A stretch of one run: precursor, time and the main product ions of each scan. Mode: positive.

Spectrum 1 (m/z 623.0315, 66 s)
204.9774 | 46
245.9405 | 40
269.9374 | 54
287.9468 | 53
289.9454 | 106
290.9281 | 59
291.9413 | 38
311.9466 | 42
329.9596 | 44
331.9546 | 127
349.9650 | 37
351.9599 | 118
353.9552 | 39
373.9668 | 38
393.9704 | 211
395.9675 | 53
411.9846 | 41
413.9768 | 161
415.9731 | 132
455.9863 | 190
457.9851 | 78
475.9927 | 240
477.9900 | 402
478.9876 | 54
540.0069 | 1000
541.0093 | 142
558.0175 | 354
623.0316 | 959

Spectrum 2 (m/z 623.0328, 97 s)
125.9953 | 37
269.9346 | 35
274.9366 | 37
287.9508 | 49
289.9441 | 73
311.9492 | 36
329.9609 | 52
331.9564 | 123
351.9607 | 111
353.9572 | 52
373.9648 | 44
393.9708 | 255
395.9656 | 52
411.9771 | 37
413.9763 | 145
415.9726 | 145
455.9846 | 205
457.9865 | 61
475.9949 | 216
476.9973 | 39
477.9134 | 35
477.9901 | 395
478.9885 | 57
540.0074 | 1000
541.0046 | 112
558.0159 | 373
559.0161 | 49
623.0335 | 925

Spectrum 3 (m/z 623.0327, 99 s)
125.9971 | 40
204.9758 | 39
269.9400 | 37
287.9457 | 45
289.9439 | 85
290.9281 | 40
329.9571 | 45
331.9546 | 105
333.9493 | 41
351.9603 | 105
353.9580 | 76
373.9588 | 49
391.9677 | 37
393.9714 | 213
395.9705 | 45
413.9775 | 159
415.9746 | 147
416.9673 | 37
455.9872 | 167
457.9839 | 65
475.9949 | 234
477.9883 | 389
478.9854 | 52
540.0063 | 1000
541.0082 | 123
558.0182 | 311
559.0206 | 44
623.0324 | 937

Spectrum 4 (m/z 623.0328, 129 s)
204.9748 | 36
269.9396 | 44
287.9497 | 51
289.9459 | 97
290.9284 | 60
291.9430 | 51
309.9519 | 37
311.9489 | 36
329.9592 | 36
331.9548 | 139
333.9466 | 39
351.9607 | 80
353.9584 | 47
373.9650 | 39
393.9721 | 173
395.9672 | 46
413.9774 | 127
415.9709 | 133
455.9898 | 190
457.9837 | 68
475.9941 | 212
477.9859 | 412
478.9943 | 49
540.0067 | 1000
541.0045 | 105
558.0176 | 318
602.0191 | 39
623.0321 | 807

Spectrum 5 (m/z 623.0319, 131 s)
269.9368 | 47
287.9501 | 39
289.9437 | 80
290.9275 | 36
291.9387 | 42
309.9487 | 35
311.9478 | 36
329.9586 | 37
331.9533 | 120
333.9509 | 52
349.9633 | 37
351.9605 | 100
353.9521 | 58
373.9640 | 46
393.9715 | 233
395.9678 | 51
413.9776 | 154
415.9728 | 162
455.9853 | 183
457.9821 | 67
475.9927 | 223
477.9927 | 397
478.9835 | 56
540.0056 | 1000
541.0076 | 120
558.0156 | 381
559.0212 | 50
623.0326 | 870

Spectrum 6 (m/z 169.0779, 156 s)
115.0597 | 287
116.9761 | 43
140.0526 | 64
143.0612 | 48
169.0794 | 1000

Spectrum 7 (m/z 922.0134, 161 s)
226.0323 | 42
300.9529 | 52
301.0723 | 1000
302.0763 | 174
303.0745 | 45
621.2931 | 32
629.9921 | 29
644.0083 | 47
651.0856 | 28
677.9886 | 28
922.0137 | 533

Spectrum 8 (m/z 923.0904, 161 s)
138.0481 | 56
301.0161 | 81
301.0723 | 1000
301.1225 | 98
302.0755 | 155
303.0722 | 99
444.9359 | 45
562.1696 | 49
644.0071 | 56

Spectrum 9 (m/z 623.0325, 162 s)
269.9370 | 42
287.9523 | 58
289.9440 | 94
290.9269 | 46
329.9590 | 51
331.9535 | 121
333.9520 | 46
349.9643 | 36
351.9580 | 88
352.9461 | 41
353.9531 | 44
373.9649 | 46
391.9725 | 41
393.9693 | 221
395.9663 | 51
413.9761 | 152
414.9689 | 33
415.9708 | 133
455.9894 | 177
457.9869 | 56
475.9936 | 213
477.9899 | 350
478.9815 | 45
540.0070 | 1000
541.0049 | 139
558.0161 | 327
559.0189 | 39
623.0314 | 835

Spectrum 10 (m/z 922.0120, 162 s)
134.9977 | 55
285.1058 | 55
301.0697 | 1000
301.1260 | 59
302.0784 | 74
323.0302 | 75
340.9863 | 57
922.0096 | 791

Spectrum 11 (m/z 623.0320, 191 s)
125.9971 | 50
204.9747 | 45
247.9309 | 36
269.9382 | 53
287.9469 | 51
289.9464 | 80
290.9286 | 56
311.9525 | 55
329.9610 | 55
331.9552 | 115
333.9484 | 45
351.9600 | 106
353.9609 | 43
393.9717 | 270
395.9656 | 38
413.9771 | 151
415.9724 | 162
455.9891 | 231
457.9771 | 62
475.9917 | 250
477.9902 | 429
478.9783 | 41
494.0043 | 39
539.8962 | 46
540.0073 | 1000
541.0078 | 126
558.0178 | 350
623.0339 | 862

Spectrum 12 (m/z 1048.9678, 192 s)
110.0563 | 79
129.0722 | 114
136.0810 | 1000
137.0837 | 85
141.1047 | 87
156.0535 | 74
156.0825 | 131
249.1677 | 194
299.1716 | 98
300.1712 | 77
1020.6754 | 80
1042.1881 | 81
1044.2280 | 85
1044.4744 | 187
1044.9645 | 150
1045.4229 | 80
1045.9319 | 131
1046.2024 | 274
1046.4475 | 343
1046.5990 | 127
1046.7284 | 450
1046.9862 | 505
1047.0933 | 161
1047.1829 | 194
1047.2574 | 167
1048.9750 | 915

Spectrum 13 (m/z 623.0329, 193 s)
269.9379 | 62
287.9475 | 42
289.9451 | 79
290.9297 | 50
292.9229 | 40
311.9495 | 39
329.9595 | 43
331.9538 | 158
351.9541 | 89
352.9413 | 52
353.9555 | 59
373.9526 | 43
391.9747 | 48
393.9724 | 263
395.9669 | 56
413.9765 | 158
414.9685 | 44
415.9710 | 153
455.9827 | 186
457.9839 | 74
475.9930 | 311
477.9909 | 418
478.9799 | 41
540.0067 | 1000
541.0052 | 141
558.0192 | 373
559.0187 | 47
623.0320 | 973

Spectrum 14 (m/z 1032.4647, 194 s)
101.0758 | 78
136.0800 | 1000
137.0821 | 108
169.0992 | 36
186.0901 | 113
188.1457 | 40
237.1254 | 34
249.1617 | 140
277.1556 | 90
299.1447 | 46
299.1705 | 52
991.4529 | 34
1004.1992 | 36
1004.4363 | 37
1025.2053 | 35
1025.4517 | 78
1025.9169 | 32
1025.9735 | 42
1026.4501 | 31
1027.7040 | 34
1027.9283 | 48
1027.9769 | 44
1028.1479 | 36
1028.2189 | 36
1028.2634 | 38
1028.4594 | 41
1029.1782 | 43
1032.4553 | 594

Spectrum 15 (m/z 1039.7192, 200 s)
136.0813 | 1000
137.0857 | 151
186.0934 | 231
249.1637 | 145
299.1555 | 107
334.1960 | 68
999.2086 | 65
1011.1522 | 113
1024.4225 | 73
1027.9355 | 92
1032.1565 | 75
1032.2183 | 77
1032.4810 | 82
1032.6951 | 72
1032.8414 | 103
1032.9126 | 109
1033.1576 | 80
1033.6689 | 75
1036.2177 | 156
1036.3458 | 72
1036.6840 | 118
1036.9250 | 83
1037.6741 | 91
1037.7205 | 67
1037.7971 | 72
1037.9031 | 120
1037.9567 | 186
1038.1121 | 111

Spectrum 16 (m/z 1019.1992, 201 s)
136.0791 | 1000
137.0838 | 66
141.1050 | 32
171.1118 | 44
186.0828 | 105
237.1280 | 45
249.1659 | 107
277.1403 | 78
299.1429 | 66
983.4119 | 35
1007.1905 | 38
1009.9572 | 65
1010.8989 | 34
1013.9439 | 46
1014.1235 | 42
1014.2145 | 87
1014.4401 | 111
1014.5359 | 34
1014.6708 | 120
1014.8034 | 33
1014.9374 | 130
1015.1337 | 61
1015.2004 | 177
1015.3906 | 65
1015.4485 | 47
1015.6584 | 79
1015.9662 | 42
1019.1878 | 64

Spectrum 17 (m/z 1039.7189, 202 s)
136.0796 | 1000
137.0860 | 107
237.1090 | 60
249.1561 | 173
262.1356 | 66
299.1682 | 79
413.2608 | 65
1027.9568 | 98
1029.9666 | 64
1031.6864 | 71
1031.9415 | 100
1032.2191 | 129
1032.3862 | 100
1032.4365 | 105
1032.4965 | 84
1032.7034 | 95
1032.9440 | 89
1033.4092 | 64
1035.6721 | 98
1035.7253 | 100
1036.1799 | 72
1036.4425 | 65
1036.6052 | 60
1036.6482 | 77
1036.9777 | 97
1037.1777 | 63
1037.6602 | 109
1037.9061 | 99

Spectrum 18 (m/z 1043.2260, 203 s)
129.0753 | 78
136.0798 | 1000
137.0822 | 176
169.0592 | 99
186.0769 | 97
249.1640 | 205
962.5689 | 72
1000.1273 | 82
1002.9432 | 71
1015.4403 | 86
1020.7196 | 125
1036.7217 | 71
1037.4592 | 180
1038.6251 | 66
1038.6791 | 82
1039.2815 | 74
1039.4501 | 142
1039.7264 | 71
1040.1835 | 159
1040.3522 | 75
1040.4786 | 84
1040.6682 | 78
1041.1132 | 71
1041.4513 | 229
1041.7234 | 128

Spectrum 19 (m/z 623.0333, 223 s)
125.9989 | 59
267.9437 | 44
269.9388 | 50
287.9488 | 61
289.9462 | 93
329.9651 | 42
331.9535 | 110
351.9591 | 122
353.9520 | 51
371.9688 | 38
373.9614 | 69
391.9808 | 43
393.9731 | 258
395.9663 | 73
411.9842 | 38
413.9778 | 176
415.9731 | 159
416.9608 | 41
455.9870 | 224
457.9869 | 77
475.9901 | 238
477.9877 | 397
478.9865 | 59
540.0054 | 1000
541.0073 | 127
558.0183 | 381
559.0131 | 39
623.0314 | 959

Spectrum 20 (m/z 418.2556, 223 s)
100.1159 | 28
105.0725 | 18
135.0855 | 314
136.0877 | 97
142.0797 | 20
161.0916 | 27
165.0597 | 18
168.0824 | 16
173.1009 | 43
191.1095 | 31
209.1206 | 154
210.1196 | 18
210.1580 | 20
227.0887 | 16
233.1258 | 21
249.1455 | 16
294.0433 | 18
302.1142 | 20
344.2159 | 18
418.2561 | 1000

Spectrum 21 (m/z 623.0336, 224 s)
125.9955 | 57
204.9797 | 40
269.9375 | 55
287.9502 | 55
289.9442 | 80
290.9288 | 43
291.9405 | 62
329.9568 | 51
331.9538 | 94
333.9457 | 43
351.9571 | 120
353.9521 | 43
373.9603 | 39
393.9686 | 235
395.9670 | 51
411.9770 | 41
413.9756 | 168
415.9752 | 150
455.9877 | 221
457.9765 | 73
475.9927 | 279
477.9891 | 473
478.9864 | 53
540.0062 | 1000
541.0068 | 129
558.0181 | 357
559.0210 | 54
623.0302 | 940

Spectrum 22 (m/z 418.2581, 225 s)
100.1148 | 40
120.0873 | 53
123.1207 | 39
135.0844 | 414
136.0883 | 78
147.0990 | 49
148.0897 | 39
173.1025 | 40
182.0365 | 45
186.0902 | 39
209.1062 | 100
221.0135 | 39
240.1268 | 43
242.1402 | 50
250.1236 | 38
284.1436 | 41
313.1021 | 39
316.1059 | 42
317.1144 | 43
339.0991 | 38
340.8923 | 40
356.1073 | 47
418.2541 | 1000

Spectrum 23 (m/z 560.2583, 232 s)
126.0985 | 38
147.1279 | 45
183.1489 | 50
190.0429 | 40
229.1541 | 37
232.1182 | 35
246.0546 | 39
254.1587 | 39
262.1724 | 36
286.1795 | 46
312.1443 | 35
327.0901 | 37
350.9476 | 37
506.2002 | 42
524.2526 | 52
540.1820 | 39
558.1801 | 55
558.2471 | 194
560.2621 | 1000

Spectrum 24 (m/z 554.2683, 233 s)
148.0078 | 1000
149.0039 | 30
150.0032 | 68
335.2416 | 57
375.2338 | 91
393.1613 | 33
393.2410 | 179
394.2471 | 75
411.2505 | 431
412.2499 | 138
429.2622 | 394
430.2658 | 89
431.2711 | 31
460.2520 | 29
479.2621 | 34
482.2381 | 74
483.2165 | 37
483.2490 | 64
500.2462 | 199
501.2447 | 107
518.2529 | 378
519.2584 | 131
520.2557 | 61
534.2179 | 58
535.2258 | 38
536.2641 | 277
537.2642 | 136
552.2354 | 62

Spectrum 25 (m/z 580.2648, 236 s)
126.0274 | 526
135.1202 | 111
147.1184 | 127
149.1375 | 87
161.1362 | 184
201.1668 | 214
203.1819 | 108
208.0685 | 355
211.1510 | 196
215.1791 | 382
225.1653 | 139
229.1629 | 279
229.1963 | 196
231.1713 | 94
243.1756 | 172
243.2105 | 157
274.1111 | 89
302.1461 | 107
316.1613 | 84
321.2578 | 315
328.1598 | 98
339.2691 | 735
340.2712 | 212
354.1706 | 121
382.2056 | 85
464.2794 | 1000
465.2793 | 290
466.2833 | 127

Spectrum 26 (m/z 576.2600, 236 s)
121.1024 | 135
126.0100 | 74
126.0255 | 246
135.1212 | 126
147.1219 | 121
149.1395 | 203
161.1365 | 167
175.1506 | 137
187.1512 | 91
201.1659 | 158
208.0660 | 325
211.1519 | 145
215.1803 | 117
217.1640 | 92
229.1633 | 161
229.1972 | 179
231.1846 | 74
243.1805 | 139
243.2144 | 257
281.2271 | 101
297.2543 | 75
302.1412 | 169
321.2625 | 208
330.1687 | 98
337.2518 | 82
339.2646 | 474
464.2252 | 136
464.2839 | 1000

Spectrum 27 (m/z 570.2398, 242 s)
148.0097 | 48
219.1737 | 26
232.0613 | 26
250.1289 | 24
266.1518 | 26
283.1481 | 24
322.2202 | 30
335.2378 | 39
389.1775 | 26
418.1699 | 24
473.3226 | 30
478.2417 | 26
486.2706 | 26
491.3279 | 33
500.2471 | 28
516.2874 | 24
518.2562 | 27
524.2180 | 35
534.2188 | 26
536.2656 | 27
542.2546 | 32
552.2396 | 137
553.1927 | 36
553.2368 | 45
554.2089 | 24
559.2584 | 36
568.1968 | 31
570.2415 | 1000

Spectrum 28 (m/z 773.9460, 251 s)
319.2419 | 29
337.2513 | 160
338.2547 | 45
462.2655 | 1000
463.2692 | 298
464.2660 | 86
480.2758 | 422
481.2792 | 133
482.2778 | 38
498.2863 | 274
499.2895 | 85
500.2892 | 27
516.2971 | 103
517.3000 | 34

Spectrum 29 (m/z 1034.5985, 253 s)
337.2516 | 126
338.2548 | 36
462.2660 | 1000
463.2691 | 329
464.2680 | 95
480.2763 | 501
481.2795 | 155
482.2771 | 50
498.2867 | 332
499.2896 | 109
500.2883 | 35
516.2972 | 120
517.3009 | 42
1031.5930 | 71
1032.5995 | 44

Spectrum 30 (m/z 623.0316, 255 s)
125.9970 | 38
204.9778 | 36
269.9393 | 50
287.9492 | 48
289.9459 | 86
290.9287 | 54
291.9389 | 39
331.9542 | 115
333.9511 | 36
349.9669 | 36
351.9590 | 97
353.9580 | 65
373.9649 | 44
391.9757 | 34
393.9711 | 255
395.9630 | 49
413.9778 | 167
415.9713 | 130
455.9871 | 193
457.9841 | 66
475.9930 | 220
477.9894 | 385
478.9837 | 35
540.0057 | 1000
541.0093 | 134
558.0171 | 352
559.0211 | 37
623.0317 | 938

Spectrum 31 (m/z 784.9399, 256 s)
319.2359 | 27
337.2524 | 195
338.2516 | 43
395.2578 | 37
413.2663 | 106
414.2660 | 29
462.2659 | 893
463.2713 | 290
464.2670 | 68
465.2695 | 29
480.2774 | 341
481.2784 | 119
482.2801 | 28
484.2462 | 36
498.2887 | 193
499.2972 | 78
500.2962 | 30
502.2625 | 96
503.2630 | 36
516.2944 | 65
517.2982 | 34
520.2695 | 245
521.2778 | 74
522.2775 | 29
538.2797 | 1000
539.2856 | 311
540.2764 | 109
541.2914 | 21

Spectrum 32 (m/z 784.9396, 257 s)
126.0295 | 21
319.2446 | 39
337.2524 | 182
338.2512 | 48
395.2594 | 38
413.2617 | 63
462.2658 | 855
463.2676 | 241
464.2702 | 79
480.2762 | 298
481.2754 | 110
482.2727 | 36
484.2557 | 45
498.2882 | 212
499.2925 | 46
500.2877 | 26
502.2617 | 116
503.2511 | 33
516.2950 | 74
517.2988 | 23
520.1836 | 27
520.2704 | 232
521.2668 | 77
522.2744 | 25
538.2811 | 1000
539.2847 | 281
540.2833 | 91
541.2823 | 21

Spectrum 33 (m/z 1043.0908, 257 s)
413.2572 | 28
462.2654 | 615
463.2680 | 206
464.2706 | 44
480.2767 | 600
481.2768 | 197
482.2787 | 65
483.2810 | 25
498.2854 | 666
499.2902 | 219
500.2900 | 71
516.2977 | 428
517.3024 | 130
518.3032 | 43
520.2629 | 59
533.3353 | 28
538.2795 | 1000
539.1689 | 24
539.2817 | 320
540.2789 | 96
541.2840 | 25
1013.5876 | 37
1014.5828 | 30
1031.3837 | 30
1031.5984 | 428
1032.6002 | 258
1033.5988 | 141
1034.5973 | 40

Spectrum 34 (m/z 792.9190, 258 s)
208.0674 | 25
319.2439 | 40
337.2524 | 197
338.2499 | 68
413.2651 | 32
462.2675 | 1000
463.2703 | 301
464.2684 | 130
480.2751 | 290
481.2872 | 63
484.2499 | 25
498.2858 | 150
499.2878 | 48
500.2078 | 91
500.2852 | 24
501.2093 | 30
502.2209 | 36
502.2590 | 47
516.2950 | 47
518.2270 | 54
520.2739 | 108
521.2708 | 24
538.2829 | 405
539.2830 | 80
540.2831 | 25
554.2444 | 56
560.2659 | 107
561.2680 | 47

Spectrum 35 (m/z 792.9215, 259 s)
319.2463 | 38
337.2484 | 151
338.2570 | 50
462.2675 | 1000
463.2702 | 317
464.2762 | 74
480.1917 | 27
480.2804 | 435
481.2762 | 83
484.2417 | 30
498.2851 | 190
499.2836 | 59
500.2102 | 91
501.2176 | 29
502.2357 | 31
502.2701 | 27
516.2963 | 44
517.3056 | 27
518.2191 | 35
520.2734 | 102
521.2571 | 27
536.2349 | 27
538.1555 | 31
538.2791 | 513
539.2811 | 118
540.2911 | 30
554.2513 | 58
560.2656 | 127

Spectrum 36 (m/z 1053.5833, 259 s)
337.2449 | 26
413.2642 | 30
462.2650 | 265
463.2686 | 97
464.2697 | 47
480.2802 | 250
481.2814 | 72
482.2792 | 25
498.2874 | 230
499.2874 | 61
500.2906 | 41
516.2974 | 129
517.3033 | 59
518.3016 | 34
520.2703 | 87
521.2678 | 33
533.3246 | 24
538.2802 | 1000
539.2875 | 339
540.2808 | 123
541.2815 | 39
560.2621 | 41
1031.5889 | 112
1032.6007 | 78
1033.5294 | 25
1033.6034 | 62
1051.5331 | 52
1053.5784 | 207

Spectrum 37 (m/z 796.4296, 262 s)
227.1512 | 58
337.2552 | 148
395.2381 | 75
413.2215 | 56
413.2668 | 106
462.2609 | 507
463.2691 | 411
464.2477 | 136
480.2742 | 347
481.2699 | 59
482.2799 | 59
484.2521 | 51
498.2473 | 43
498.2970 | 149
499.2844 | 87
500.2155 | 71
502.2523 | 91
516.3000 | 68
520.2649 | 217
521.2790 | 98
538.1904 | 62
538.2873 | 1000
539.2862 | 516
540.2779 | 154
554.2463 | 100
555.2553 | 51
560.2626 | 231
561.2664 | 130

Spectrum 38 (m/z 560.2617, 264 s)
215.1892 | 16
319.2315 | 13
327.0337 | 12
337.2488 | 41
356.1660 | 14
381.2807 | 15
443.2101 | 14
462.2647 | 18
504.1809 | 14
523.1990 | 14
524.2477 | 34
525.2482 | 19
540.2456 | 13
554.2085 | 50
554.2397 | 37
555.2477 | 33
557.2313 | 34
558.2390 | 36
560.2637 | 1000

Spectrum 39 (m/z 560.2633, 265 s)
95.0907 | 15
126.0239 | 15
148.0102 | 18
157.1058 | 17
185.1142 | 16
249.0357 | 21
295.2194 | 16
334.1911 | 18
337.2673 | 27
361.1195 | 18
478.2549 | 15
506.2346 | 27
508.2527 | 15
522.2064 | 16
524.2363 | 26
536.2414 | 18
537.2165 | 16
542.2154 | 17
554.1785 | 15
554.2480 | 31
555.2623 | 17
558.2491 | 33
560.2647 | 1000

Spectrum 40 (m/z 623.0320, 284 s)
125.9957 | 52
269.9393 | 40
287.9529 | 54
289.9431 | 61
291.9423 | 47
309.9561 | 34
329.9575 | 47
331.9522 | 126
333.9504 | 46
351.9585 | 95
353.9520 | 55
373.9654 | 52
391.9733 | 43
393.9709 | 263
395.9724 | 54
413.9789 | 138
415.9742 | 150
416.9619 | 45
455.9888 | 201
457.9802 | 68
475.9890 | 222
477.9902 | 404
478.9877 | 55
540.0067 | 1000
541.0078 | 122
558.0172 | 336
559.0200 | 47
623.0317 | 875

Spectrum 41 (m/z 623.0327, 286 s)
125.9950 | 44
247.9345 | 38
269.9383 | 53
287.9435 | 46
289.9442 | 77
290.9292 | 49
291.9447 | 44
329.9570 | 46
331.9547 | 157
333.9514 | 46
351.9601 | 97
353.9536 | 51
371.9703 | 41
373.9643 | 53
393.9694 | 275
395.9650 | 49
413.9754 | 174
415.9749 | 177
455.9896 | 227
457.9781 | 64
475.9933 | 217
477.9890 | 409
478.9886 | 58
540.0051 | 1000
541.0031 | 113
558.0161 | 342
559.0142 | 49
623.0315 | 929

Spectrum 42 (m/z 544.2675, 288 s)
104.1107 | 15
107.0937 | 18
169.1815 | 13
189.1666 | 14
213.1680 | 16
241.1983 | 15
293.1936 | 12
363.1359 | 12
363.2344 | 12
415.2651 | 12
486.2603 | 15
518.1848 | 12
524.2591 | 18
526.2264 | 26
526.2605 | 33
528.2681 | 12
538.2333 | 18
541.2671 | 12
542.2266 | 19
544.2629 | 1000

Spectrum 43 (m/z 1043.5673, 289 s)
339.2667 | 39
462.2779 | 29
464.2854 | 288
465.2820 | 109
466.2855 | 30
467.2714 | 23
475.3472 | 33
480.2712 | 34
482.3019 | 95
483.2889 | 83
500.3080 | 76
504.2665 | 46
505.2643 | 55
520.2851 | 25
522.1880 | 25
522.2796 | 268
523.1972 | 30
523.2759 | 103
524.2717 | 34
544.1538 | 38
544.2690 | 1000
545.1160 | 25
545.2647 | 256
546.2734 | 174
547.2766 | 41
560.2549 | 31
969.4949 | 25
1043.5656 | 53

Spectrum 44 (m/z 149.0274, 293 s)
109.0327 | 40
111.0469 | 56
121.0033 | 99
121.0349 | 836
122.0346 | 155
149.0275 | 1000

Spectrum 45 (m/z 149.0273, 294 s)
111.0518 | 117
121.0354 | 701
122.0366 | 58
149.0277 | 1000

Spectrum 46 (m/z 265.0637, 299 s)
138.9979 | 21
143.0305 | 64
152.0673 | 302
153.0727 | 246
154.0785 | 36
159.0259 | 87
165.0719 | 37
168.0608 | 31
169.0677 | 51
171.0256 | 137
189.0337 | 1000
190.0352 | 58
215.0272 | 44
233.0383 | 142
247.0542 | 26
251.0435 | 26
265.0625 | 838

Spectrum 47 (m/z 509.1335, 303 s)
109.1057 | 25
137.0514 | 35
184.0799 | 65
213.1653 | 29
245.0800 | 1000
246.0424 | 35
246.0769 | 105
247.0889 | 59
265.0710 | 28
286.0810 | 25
287.0446 | 208
288.0440 | 29
335.2669 | 25
455.2686 | 26

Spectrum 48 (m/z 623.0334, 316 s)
204.9771 | 54
274.9362 | 42
287.9488 | 57
289.9503 | 60
311.9503 | 43
329.9586 | 45
331.1496 | 52
331.9497 | 111
333.9480 | 51
351.9576 | 80
352.9482 | 47
353.9551 | 42
373.9650 | 43
393.9687 | 303
395.9635 | 40
413.9810 | 170
415.9718 | 164
416.9655 | 52
455.9881 | 206
457.9847 | 62
475.9889 | 214
477.9915 | 417
478.9794 | 50
540.0056 | 1000
541.0073 | 127
558.0155 | 402
559.0217 | 46
623.0300 | 918

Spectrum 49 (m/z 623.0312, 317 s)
247.9348 | 42
287.9516 | 51
289.9436 | 73
290.9299 | 48
291.9395 | 51
311.9473 | 52
329.9537 | 58
331.9525 | 127
351.9608 | 100
352.9499 | 43
353.9554 | 60
373.9667 | 54
391.9743 | 43
393.9696 | 265
395.9611 | 49
411.9807 | 43
413.9756 | 175
415.9715 | 122
455.9856 | 249
457.9804 | 81
475.9977 | 265
477.9881 | 404
478.9864 | 53
540.0058 | 1000
541.0101 | 166
558.0175 | 379
559.0221 | 57
623.0358 | 847

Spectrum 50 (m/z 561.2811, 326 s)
104.1178 | 34
117.0830 | 31
128.0870 | 35
135.0112 | 32
142.9418 | 703
144.9239 | 43
147.1050 | 39
148.0131 | 53
171.1152 | 35
177.0514 | 36
184.0824 | 45
191.1746 | 34
203.0809 | 34
249.1179 | 39
279.1520 | 47
289.9476 | 31
299.1206 | 32
439.2865 | 32
561.2818 | 1000

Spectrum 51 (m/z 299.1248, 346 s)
109.1079 | 35
181.0490 | 39
184.0744 | 46
190.9646 | 36
217.1993 | 46
238.8626 | 48
243.0691 | 128
253.1730 | 37
281.2284 | 43
283.0352 | 38
297.3300 | 39
299.1263 | 1000

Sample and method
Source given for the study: animalia
Mass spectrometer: maXis
Preparation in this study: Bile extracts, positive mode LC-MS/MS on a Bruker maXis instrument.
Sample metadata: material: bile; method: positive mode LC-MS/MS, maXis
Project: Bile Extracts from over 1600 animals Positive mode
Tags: Bile Acids, Animals, Bile Salts
